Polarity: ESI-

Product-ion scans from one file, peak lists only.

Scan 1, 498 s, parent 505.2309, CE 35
[447.8772, 9%]; [425.7414, 23%]; [424.7454, 9%]; [423.7451, 9%]; [385.7759, 7%]; [385.1133, 17%]
[384.7603, 11%]; [329.9597, 27%]; [264.1070, 10%]; [263.1033, 99%]; [258.8775, 10%]; [242.1226, 8%]
[242.0121, 11%]; [241.1190, 100%]; [240.8868, 8%]; [218.9964, 11%]; [218.9043, 40%]; [216.9089, 9%]

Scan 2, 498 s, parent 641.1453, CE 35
[624.1176, 6%]; [623.1394, 2%]; [560.6562, 3%]; [543.6565, 2%]; [543.1347, 11%]; [542.9387, 2%]
[417.0280, 6%]; [400.0202, 10%]; [399.0172, 100%]; [395.0440, 3%]; [381.0067, 12%]; [378.0362, 6%]
[377.0331, 76%]; [376.8012, 14%]; [359.0226, 12%]; [263.9493, 5%]; [263.1032, 2%]; [262.9652, 5%]

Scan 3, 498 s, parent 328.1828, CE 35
[310.1703, 9%]; [299.1727, 12%]; [298.1688, 100%]; [284.9658, 2%]; [284.1885, 6%]; [280.1568, 2%]
[267.1800, 3%]; [266.1762, 27%]; [242.1460, 3%]; [241.1422, 37%]; [223.1299, 15%]; [104.0451, 4%]

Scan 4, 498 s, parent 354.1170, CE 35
[309.9592, 5%]; [267.1241, 3%]; [225.0732, 28%]; [179.0884, 3%]; [179.0716, 8%]; [178.0680, 100%]
[176.0446, 2%]; [175.0416, 49%]; [134.0740, 4%]; [114.0383, 2%]; [113.0353, 58%]; [95.0230, 3%]

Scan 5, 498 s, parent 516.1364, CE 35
[498.9423, 6%]; [414.8626, 5%]; [397.1125, 4%]; [396.9213, 17%]; [396.7870, 100%]; [395.1556, 5%]
[378.1034, 11%]; [337.0264, 5%]; [295.0453, 17%]; [262.0927, 3%]; [252.8423, 12%]; [251.0557, 29%]
[250.8464, 6%]; [231.0156, 5%]; [230.0124, 96%]; [172.9909, 5%]; [157.0137, 7%]; [150.0555, 4%]

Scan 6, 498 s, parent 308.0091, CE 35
[269.9436, 3%]; [263.0065, 8%]; [262.0030, 100%]

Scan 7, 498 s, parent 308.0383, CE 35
[269.9692, 3%]; [263.0315, 8%]; [262.0278, 100%]

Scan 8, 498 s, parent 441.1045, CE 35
[413.1059, 2%]; [396.0971, 16%]; [395.0935, 100%]; [262.0302, 6%]; [260.9989, 2%]

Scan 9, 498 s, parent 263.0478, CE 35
[236.0459, 7%]; [234.0300, 7%]; [218.1022, 2%]; [184.0864, 9%]; [183.0827, 100%]; [165.0705, 2%]
[153.0695, 4%]; [145.0748, 3%]; [96.9685, 5%]

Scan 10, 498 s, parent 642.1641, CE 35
[597.1553, 3%]; [596.1524, 23%]; [575.1721, 24%]; [574.1687, 100%]; [442.1075, 4%]; [441.1044, 27%]

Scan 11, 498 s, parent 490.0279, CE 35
[410.9956, 3%]; [409.9951, 3%]; [409.7381, 3%]; [393.0621, 4%]; [392.7781, 5%]; [392.0595, 38%]
[391.7655, 4%]; [371.0799, 12%]; [370.0775, 100%]; [313.9952, 22%]; [313.0558, 2%]; [294.9737, 3%]
[247.8384, 2%]; [194.0455, 5%]

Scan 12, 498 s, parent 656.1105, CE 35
[611.1655, 10%]; [610.0659, 4%]; [587.1435, 4%]; [575.6322, 3%]; [565.1609, 4%]; [536.7039, 3%]
[414.9873, 21%]; [413.9819, 100%]; [410.0085, 5%]; [395.9718, 4%]; [393.0048, 8%]; [391.9977, 44%]
[391.7683, 5%]; [391.0636, 5%]; [390.7702, 8%]; [369.9919, 8%]; [348.0077, 4%]; [276.9704, 4%]

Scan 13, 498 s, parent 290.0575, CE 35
[263.0148, 6%]; [247.0189, 4%]; [246.0108, 5%]; [245.1026, 4%]; [234.0319, 3%]; [218.0651, 10%]
[203.0351, 6%]; [201.0566, 7%]; [200.0530, 100%]; [178.0690, 5%]; [142.0090, 3%]

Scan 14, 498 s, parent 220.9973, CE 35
[178.0677, 5%]; [157.0290, 21%]; [148.9687, 5%]; [142.0360, 5%]; [141.0325, 100%]; [140.0484, 3%]
[140.0201, 4%]; [139.0167, 82%]; [123.0202, 3%]; [113.0349, 5%]; [111.0191, 7%]; [85.0373, 3%]
[80.9726, 4%]

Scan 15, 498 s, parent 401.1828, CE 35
[384.0027, 17%]; [383.1675, 8%]; [383.0974, 9%]; [382.1056, 12%]; [381.1020, 69%]; [357.1165, 6%]
[304.9406, 4%]; [300.9581, 100%]; [290.0547, 4%]; [267.9716, 5%]; [264.0425, 7%]; [225.1337, 13%]
[225.0976, 4%]; [221.8626, 9%]; [193.0528, 3%]; [178.0669, 5%]; [175.0405, 40%]; [113.0342, 20%]

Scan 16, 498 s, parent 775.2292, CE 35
[575.0589, 23%]; [574.0630, 100%]

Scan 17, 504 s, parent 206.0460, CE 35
[162.9946, 2%]; [162.9868, 3%]; [162.0007, 100%]

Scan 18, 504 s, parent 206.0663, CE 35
[162.9703, 11%]; [161.9803, 100%]; [161.1071, 3%]

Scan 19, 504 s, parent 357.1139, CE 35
[314.1231, 13%]; [313.1193, 100%]; [182.0425, 3%]; [175.0384, 8%]; [113.0320, 12%]

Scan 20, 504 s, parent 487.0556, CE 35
[450.0380, 7%]; [441.0349, 8%]; [407.9944, 5%]; [406.9943, 6%]; [406.7427, 4%]; [389.7695, 100%]
[388.9225, 7%]; [388.8929, 6%]; [368.0988, 5%]; [366.9403, 11%]; [312.0149, 4%]; [310.9836, 5%]
[308.9050, 10%]; [294.9740, 5%]; [263.1034, 8%]; [246.9916, 5%]; [173.9943, 4%]; [172.9909, 68%]

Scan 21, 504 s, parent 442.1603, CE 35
[399.0933, 5%]; [396.9180, 3%]; [396.0590, 15%]; [395.0557, 3%]; [379.7702, 3%]; [362.1003, 2%]
[360.0950, 4%]; [312.9728, 5%]; [263.1035, 5%]; [242.1223, 7%]; [242.0128, 3%]; [241.1191, 100%]
[232.8742, 3%]; [230.0123, 2%]; [223.1084, 3%]; [188.9860, 4%]; [178.0507, 11%]; [145.0615, 14%]

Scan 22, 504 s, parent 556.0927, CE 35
[538.9079, 8%]; [537.9040, 12%]; [512.9263, 4%]; [511.9231, 28%]; [510.0869, 6%]; [507.2120, 2%]
[488.9864, 3%]; [453.8946, 14%]; [414.7585, 4%]; [395.0434, 5%]; [378.0360, 8%]; [377.0333, 100%]
[359.0230, 6%]; [350.8395, 3%]; [313.9651, 10%]; [270.8286, 3%]; [230.0126, 6%]

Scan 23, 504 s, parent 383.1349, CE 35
[366.1250, 4%]; [365.1217, 26%]; [355.1002, 6%]; [354.0942, 3%]; [352.0932, 3%]; [340.1140, 5%]
[321.1285, 8%]; [263.0483, 21%]; [220.0825, 7%]; [208.0912, 4%]; [207.0861, 52%]; [181.0658, 3%]
[178.0681, 15%]; [176.0450, 4%]; [175.0416, 84%]; [157.0294, 4%]; [114.0388, 4%]; [113.0353, 100%]

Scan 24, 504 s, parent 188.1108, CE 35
[170.0984, 3%]; [169.0779, 3%]; [145.1200, 4%]; [144.9367, 2%]; [144.1166, 100%]; [126.1043, 6%]
[116.0826, 30%]; [108.0556, 2%]; [100.0862, 9%]

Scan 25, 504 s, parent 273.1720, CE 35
[255.1593, 9%]; [188.0940, 6%]; [187.0901, 100%]; [176.0883, 4%]; [170.0814, 2%]; [169.0778, 35%]
[145.0755, 25%]; [143.0961, 2%]; [127.0633, 15%]; [125.0838, 3%]

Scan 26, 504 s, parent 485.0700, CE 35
[405.9941, 23%]; [404.9941, 12%]; [389.9655, 21%]; [387.7748, 17%]; [386.7606, 10%]; [365.9672, 19%]
[365.9271, 33%]; [355.8964, 18%]; [334.8130, 35%]; [307.0682, 4%]; [306.9102, 6%]; [304.9134, 6%]
[273.8850, 18%]; [254.8561, 30%]; [230.0126, 8%]; [216.9095, 5%]; [173.9945, 5%]; [172.9910, 100%]

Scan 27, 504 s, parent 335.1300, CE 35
[320.0806, 9%]; [307.9811, 3%]; [290.0252, 3%]; [255.1111, 11%]; [249.0127, 18%]; [245.0350, 3%]
[244.9509, 2%]; [220.8881, 3%]; [197.0246, 3%]; [194.0565, 4%]; [193.0530, 100%]; [175.0408, 31%]
[160.0841, 4%]; [159.0807, 76%]; [135.0182, 3%]; [131.0466, 3%]; [115.0865, 3%]; [113.0344, 36%]

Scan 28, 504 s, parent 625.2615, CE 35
[582.2500, 3%]; [580.1250, 23%]; [527.6794, 2%]; [526.6899, 5%]; [362.1530, 12%]; [361.1496, 100%]
[360.8375, 2%]; [263.1032, 3%]; [241.1187, 2%]

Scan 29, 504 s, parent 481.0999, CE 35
[462.0979, 2%]; [435.9640, 3%]; [401.7630, 9%]; [362.1530, 14%]; [361.9613, 3%]; [361.1497, 100%]
[360.8371, 3%]; [360.8158, 2%]; [305.1249, 3%]; [299.8888, 3%]; [216.9086, 7%]; [216.8961, 4%]

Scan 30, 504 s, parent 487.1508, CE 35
[359.0991, 2%]; [358.0957, 18%]; [312.1055, 9%]; [311.1019, 100%]; [183.0512, 5%]; [182.0473, 73%]

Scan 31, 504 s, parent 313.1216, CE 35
[295.1087, 18%]; [277.0057, 5%]; [268.0446, 8%]; [267.9709, 6%]; [246.0603, 9%]; [232.1548, 9%]
[227.0924, 7%]; [175.0399, 19%]; [157.0276, 6%]; [137.0722, 23%]; [129.0300, 10%]; [122.0473, 11%]
[117.0288, 7%]; [115.0130, 4%]; [113.0335, 100%]; [99.0165, 11%]; [95.0213, 17%]; [85.0359, 7%]

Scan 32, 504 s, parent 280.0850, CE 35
[263.0771, 3%]; [262.0724, 16%]; [236.0009, 7%]; [223.0789, 7%]; [209.0603, 6%]; [208.0566, 100%]
[191.0285, 24%]; [190.0444, 10%]; [163.0308, 3%]; [88.0476, 6%]

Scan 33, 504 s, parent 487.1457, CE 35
[359.0943, 2%]; [358.0906, 17%]; [327.0920, 7%]; [326.0846, 3%]; [312.1004, 9%]; [311.0968, 100%]
[273.1683, 8%]; [183.0459, 5%]; [182.0421, 67%]

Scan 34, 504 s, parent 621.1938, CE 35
[604.0274, 4%]; [603.0709, 5%]; [576.1309, 14%]; [523.6875, 4%]; [522.8868, 9%]; [522.7522, 25%]
[500.7711, 31%]; [445.1583, 7%]; [420.9992, 9%]; [389.7696, 4%]; [380.0670, 4%]; [379.0637, 46%]
[358.0850, 10%]; [357.0820, 100%]; [356.8158, 10%]; [335.0380, 7%]; [263.1031, 10%]; [262.8675, 3%]

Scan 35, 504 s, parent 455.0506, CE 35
[437.8867, 12%]; [411.9061, 100%]; [410.0206, 15%]; [409.9887, 24%]; [409.0723, 14%]; [409.0285, 10%]
[408.0244, 9%]; [387.9695, 8%]; [374.8061, 14%]; [363.0232, 21%]; [362.0198, 28%]; [357.0819, 17%]
[356.8164, 9%]; [334.8340, 36%]; [332.8374, 9%]; [294.8485, 53%]; [279.0873, 11%]; [254.8558, 28%]

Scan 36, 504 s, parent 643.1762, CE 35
[544.7352, 4%]; [468.1458, 4%]; [467.1427, 22%]; [461.1167, 8%]; [401.0136, 3%]; [400.0200, 3%]
[399.0174, 2%]; [380.0670, 10%]; [379.0638, 100%]; [378.0362, 3%]; [377.0332, 2%]; [357.0815, 4%]
[263.1031, 5%]

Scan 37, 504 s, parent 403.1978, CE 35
[386.1894, 13%]; [385.1862, 100%]; [367.9807, 15%]; [365.9839, 8%]; [343.1757, 21%]; [335.9469, 5%]
[327.1809, 6%]; [322.7755, 5%]; [282.9891, 12%]; [260.8730, 17%]; [227.9967, 9%]; [227.1650, 7%]
[227.1286, 8%]; [205.0501, 5%]; [193.0351, 6%]; [175.0244, 14%]; [162.8387, 5%]; [157.0138, 11%]

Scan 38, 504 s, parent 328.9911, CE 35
[250.0369, 10%]; [249.0336, 100%]; [247.0181, 2%]

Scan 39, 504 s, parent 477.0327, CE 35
[431.0083, 3%]; [378.7980, 2%]; [357.0820, 7%]; [302.0027, 7%]; [300.9995, 100%]; [294.9737, 29%]
[263.1033, 3%]; [234.8692, 3%]; [232.9733, 2%]; [178.9627, 2%]

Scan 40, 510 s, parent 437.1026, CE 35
[419.0952, 11%]; [419.0313, 5%]; [418.9606, 12%]; [401.9438, 100%]; [399.0176, 6%]; [393.9726, 5%]
[392.9767, 19%]; [391.0825, 12%]; [390.7702, 5%]; [357.9063, 5%]; [338.8341, 6%]; [322.0134, 6%]
[301.9033, 40%]; [299.8884, 9%]; [270.8284, 6%]; [261.0752, 6%]; [242.0125, 31%]; [172.9909, 67%]

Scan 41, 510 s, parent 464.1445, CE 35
[420.9147, 2%]; [396.9176, 4%]; [396.7883, 3%]; [366.0173, 3%]; [365.7927, 2%]; [345.1551, 6%]
[289.0713, 3%]; [270.8283, 5%]; [264.1067, 9%]; [263.1033, 100%]; [178.0505, 5%]; [145.0614, 10%]

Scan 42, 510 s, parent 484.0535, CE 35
[437.0845, 5%]; [412.8639, 4%]; [395.0607, 12%]; [394.0573, 100%]

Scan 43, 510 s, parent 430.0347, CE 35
[395.0603, 15%]; [394.0572, 100%]; [341.0848, 2%]; [301.0562, 3%]

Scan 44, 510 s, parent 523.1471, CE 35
[477.8764, 9%]; [477.0134, 6%]; [461.7427, 4%]; [444.0715, 6%]; [443.7123, 10%]; [443.0570, 8%]
[442.7163, 3%]; [441.7161, 2%]; [424.7143, 4%]; [404.2001, 17%]; [403.1965, 100%]; [402.8037, 10%]
[347.0772, 2%]; [299.8893, 4%]; [294.9733, 3%]; [260.8726, 3%]; [258.8483, 7%]

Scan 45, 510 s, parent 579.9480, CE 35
[561.9460, 2%]; [537.1401, 5%]; [536.1359, 52%]; [534.9325, 6%]; [461.0005, 13%]; [459.9975, 100%]
[445.8352, 2%]; [401.0149, 4%]; [400.1760, 3%]; [400.0208, 10%]; [399.0173, 9%]; [318.0305, 4%]
[292.9409, 3%]

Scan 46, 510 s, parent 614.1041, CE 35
[595.2719, 7%]; [595.2019, 11%]; [567.1647, 9%]; [534.8162, 16%]; [516.7360, 100%]; [516.1354, 33%]
[498.1864, 9%]; [494.7541, 10%]; [485.0866, 6%]; [484.0854, 14%]; [476.0706, 58%]; [439.0817, 5%]
[435.9641, 66%]; [420.9989, 6%]; [391.9733, 14%]; [369.2140, 12%]; [298.0692, 9%]; [230.0123, 9%]

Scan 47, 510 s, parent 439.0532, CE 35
[421.0414, 2%]; [408.1965, 4%]; [395.0323, 4%]; [394.0570, 27%]; [394.0241, 3%]; [371.0258, 3%]
[349.1760, 4%]; [342.0881, 12%]; [341.0849, 100%]; [320.1064, 10%]; [319.1030, 91%]; [265.0564, 2%]
[263.0226, 11%]

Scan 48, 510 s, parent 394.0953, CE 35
[379.0701, 30%]; [376.0826, 43%]; [357.0841, 13%]; [348.1007, 18%]; [347.0951, 100%]; [334.0684, 50%]
[332.0890, 17%]; [290.0745, 25%]; [288.0766, 18%]; [278.0743, 18%]; [268.0907, 14%]; [260.0612, 18%]
[238.0772, 68%]; [236.0612, 34%]; [218.0467, 46%]; [196.0626, 94%]; [195.0547, 22%]; [181.0377, 17%]

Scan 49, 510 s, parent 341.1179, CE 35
[323.1053, 16%]; [304.9415, 5%]; [281.0910, 12%]; [279.1114, 13%]; [235.0811, 7%]; [223.0797, 11%]
[219.0846, 18%]; [215.0377, 9%]; [207.0835, 10%]; [197.0254, 6%]; [193.0536, 21%]; [175.0416, 4%]
[165.0689, 19%]; [165.0349, 10%]; [155.0107, 100%]; [153.0313, 7%]; [133.0268, 7%]; [113.0350, 16%]

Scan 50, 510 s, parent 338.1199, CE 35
[322.0684, 5%]; [321.0839, 16%]; [320.1070, 7%]; [302.9437, 8%]; [295.0981, 2%]; [294.0943, 16%]
[278.0738, 2%]; [175.0407, 55%]; [162.0707, 5%]; [157.0283, 3%]; [114.0379, 4%]; [113.0344, 100%]
[103.0126, 2%]; [95.0221, 7%]

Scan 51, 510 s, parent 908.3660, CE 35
[758.2910, 19%]; [757.2876, 100%]; [687.2554, 6%]; [600.2560, 6%]; [599.2526, 39%]; [537.1820, 2%]
[536.1788, 14%]; [529.2203, 7%]; [480.1839, 6%]; [396.1556, 9%]; [308.1106, 4%]

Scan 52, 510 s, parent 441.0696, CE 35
[422.9360, 8%]; [405.0342, 8%]; [396.0588, 11%]; [395.0555, 79%]; [381.0138, 6%]; [343.1005, 66%]
[322.1223, 9%]; [321.1186, 100%]; [305.8991, 16%]; [270.8286, 6%]; [265.0726, 8%]; [265.0358, 15%]
[262.0029, 8%]; [260.9732, 9%]; [258.9482, 8%]; [257.9468, 12%]; [241.1191, 27%]; [216.9661, 7%]

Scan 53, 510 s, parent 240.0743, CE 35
[223.1661, 5%]; [223.1298, 7%]; [197.1480, 9%]; [197.0836, 5%]; [196.0799, 56%]; [195.9317, 4%]
[181.1152, 2%]; [179.1354, 2%]; [172.9567, 3%]; [153.0894, 8%]; [152.0858, 100%]

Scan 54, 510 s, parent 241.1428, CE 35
[224.1335, 2%]; [224.1143, 6%]; [223.1302, 22%]; [198.1521, 9%]; [198.1329, 3%]; [197.9114, 4%]
[197.1484, 100%]; [182.1193, 3%]; [181.1157, 41%]; [181.0656, 4%]; [180.1204, 6%]; [172.9571, 5%]
[169.1145, 15%]; [162.0353, 4%]; [154.1386, 15%]; [153.9177, 3%]; [145.0757, 16%]; [127.0645, 3%]

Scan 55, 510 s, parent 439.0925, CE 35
[394.0919, 100%]; [394.0306, 3%]; [381.2264, 3%]; [375.1638, 3%]; [371.0598, 2%]; [349.2078, 8%]
[343.0927, 3%]; [342.1190, 18%]; [341.1148, 81%]; [320.1342, 10%]; [319.1308, 75%]; [263.0445, 2%]
[193.0519, 3%]

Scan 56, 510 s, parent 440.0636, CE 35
[395.0600, 14%]; [394.0573, 100%]; [373.0221, 3%]; [372.9006, 3%]; [350.8890, 11%]; [304.9134, 5%]

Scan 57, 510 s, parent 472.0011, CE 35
[453.9899, 3%]; [429.0132, 12%]; [428.0102, 100%]; [425.9943, 4%]; [382.8265, 5%]; [274.9492, 11%]
[256.9388, 3%]; [230.9590, 5%]

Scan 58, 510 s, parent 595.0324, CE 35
[577.0253, 52%]; [576.8587, 15%]; [549.8960, 47%]; [549.1844, 32%]; [548.0953, 31%]; [527.2113, 27%]
[500.9560, 14%]; [497.0640, 54%]; [496.7508, 61%]; [494.7545, 16%]; [435.9630, 17%]; [420.9992, 27%]
[414.9874, 15%]; [399.0169, 33%]; [352.8229, 44%]; [331.0361, 17%]; [330.8871, 20%]; [232.8739, 100%]

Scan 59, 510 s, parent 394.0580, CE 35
[379.0340, 29%]; [376.0467, 45%]; [351.0692, 14%]; [348.0678, 17%]; [347.0618, 100%]; [334.0363, 50%]
[332.0572, 17%]; [290.0464, 23%]; [288.0485, 18%]; [278.0474, 17%]; [268.0646, 15%]; [260.0359, 16%]
[238.0539, 67%]; [236.0382, 32%]; [218.0252, 47%]; [196.0433, 97%]; [195.0355, 22%]; [181.0198, 17%]

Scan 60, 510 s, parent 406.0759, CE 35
[361.0729, 14%]; [360.0697, 100%]; [338.0879, 2%]

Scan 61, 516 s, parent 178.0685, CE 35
[134.0387, 100%]

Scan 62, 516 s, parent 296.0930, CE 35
[278.0942, 8%]; [260.9998, 3%]; [252.1603, 5%]; [251.1041, 3%]; [229.1212, 7%]; [228.0505, 4%]
[227.9230, 2%]; [184.9713, 10%]; [168.0295, 3%]; [167.0373, 4%]; [166.9412, 6%]; [128.0487, 24%]
[120.0331, 3%]; [119.0298, 100%]; [102.0207, 3%]; [101.0175, 97%]

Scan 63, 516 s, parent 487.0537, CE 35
[469.0418, 3%]; [441.0333, 2%]; [407.9954, 2%]; [406.9932, 3%]; [389.7699, 40%]; [368.1067, 14%]
[367.1032, 100%]; [366.9407, 2%]; [335.8165, 4%]; [312.9999, 12%]; [310.9845, 3%]; [292.9948, 4%]
[193.0504, 16%]; [173.0453, 6%]; [172.9912, 2%]

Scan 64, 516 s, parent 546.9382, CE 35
[528.9582, 9%]; [528.9179, 14%]; [526.9583, 12%]; [449.9729, 10%]; [448.9701, 100%]; [428.9239, 11%]
[425.1014, 20%]; [424.1005, 8%]; [423.1055, 17%]; [408.9056, 18%]; [391.1329, 14%]; [373.1229, 8%]
[370.9053, 52%]; [366.8951, 23%]; [279.9439, 26%]; [263.1033, 29%]; [260.8730, 44%]; [232.8737, 20%]

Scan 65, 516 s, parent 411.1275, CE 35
[393.9313, 3%]; [392.9812, 3%]; [374.9381, 4%]; [372.9417, 4%]; [368.0145, 11%]; [367.9945, 6%]
[365.9268, 3%]; [281.9325, 4%]; [266.9138, 16%]; [250.8846, 13%]; [235.0598, 7%]; [232.8741, 100%]
[168.8896, 7%]; [164.8949, 3%]; [160.0261, 14%]; [145.0330, 3%]; [144.0299, 81%]; [118.0506, 41%]

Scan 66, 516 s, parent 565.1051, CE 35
[548.1524, 3%]; [547.1498, 18%]; [518.6961, 3%]; [478.0717, 4%]; [466.9419, 5%]; [466.7565, 6%]
[446.0997, 12%]; [445.0873, 17%]; [444.0841, 100%]; [413.1160, 4%]; [412.1120, 19%]; [394.1017, 10%]
[392.0679, 4%]; [391.0641, 36%]; [390.7716, 4%]; [390.0267, 3%]; [389.0851, 12%]; [297.9162, 6%]

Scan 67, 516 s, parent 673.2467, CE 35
[655.2352, 4%]; [630.2596, 23%]; [629.2565, 100%]; [612.2493, 2%]; [611.2459, 8%]; [602.2650, 4%]
[601.2622, 19%]; [531.7008, 6%]; [511.2186, 6%]; [493.1662, 4%]; [492.0466, 4%]; [486.1975, 7%]
[408.7427, 5%]; [358.8402, 2%]; [260.8729, 10%]

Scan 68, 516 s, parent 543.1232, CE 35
[525.1111, 9%]; [456.0897, 8%]; [425.1208, 2%]; [424.1177, 17%]; [423.1052, 15%]; [422.1021, 100%]
[404.0917, 4%]; [391.1334, 5%]; [390.1301, 37%]; [373.1229, 3%]; [372.1195, 22%]; [367.1030, 5%]

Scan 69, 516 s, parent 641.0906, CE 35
[544.1246, 18%]; [543.1221, 100%]; [399.0171, 2%]

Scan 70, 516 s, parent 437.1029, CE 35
[419.0953, 9%]; [419.0320, 24%]; [418.9623, 26%]; [399.0175, 9%]; [393.9711, 14%]; [392.9770, 49%]
[391.9596, 13%]; [390.7701, 30%]; [377.9345, 7%]; [338.8345, 16%]; [332.9958, 8%]; [301.9035, 100%]
[270.8285, 14%]; [261.0750, 10%]; [254.8559, 9%]; [247.8386, 6%]; [175.0242, 7%]; [172.9910, 41%]

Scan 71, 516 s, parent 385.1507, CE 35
[367.1374, 9%]; [316.9187, 5%]; [210.1054, 7%]; [209.1020, 100%]; [209.0662, 8%]; [193.0539, 5%]
[175.0416, 27%]; [113.0353, 26%]

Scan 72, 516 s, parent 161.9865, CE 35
[101.9652, 2%]; [98.0245, 2%]; [82.0294, 100%]

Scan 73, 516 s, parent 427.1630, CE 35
[409.1965, 9%]; [409.1500, 22%]; [381.1510, 6%]; [381.0830, 7%]; [360.1013, 39%]; [359.9030, 25%]
[359.1659, 7%]; [337.1018, 17%]; [265.0173, 5%]; [264.9434, 19%]; [252.1175, 7%]; [251.1136, 78%]
[251.0773, 25%]; [207.1195, 25%]; [193.0506, 4%]; [176.0418, 4%]; [175.0386, 100%]; [113.0323, 39%]

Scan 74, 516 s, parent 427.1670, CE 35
[409.2020, 3%]; [409.1537, 6%]; [381.1180, 5%]; [360.1056, 100%]; [359.9065, 10%]; [359.0052, 3%]
[338.1225, 7%]; [337.1057, 5%]; [265.0214, 6%]; [264.9479, 19%]; [252.1223, 4%]; [251.1182, 34%]
[251.0817, 7%]; [207.1241, 10%]; [176.9231, 3%]; [175.0433, 41%]; [148.9257, 4%]; [113.0370, 18%]
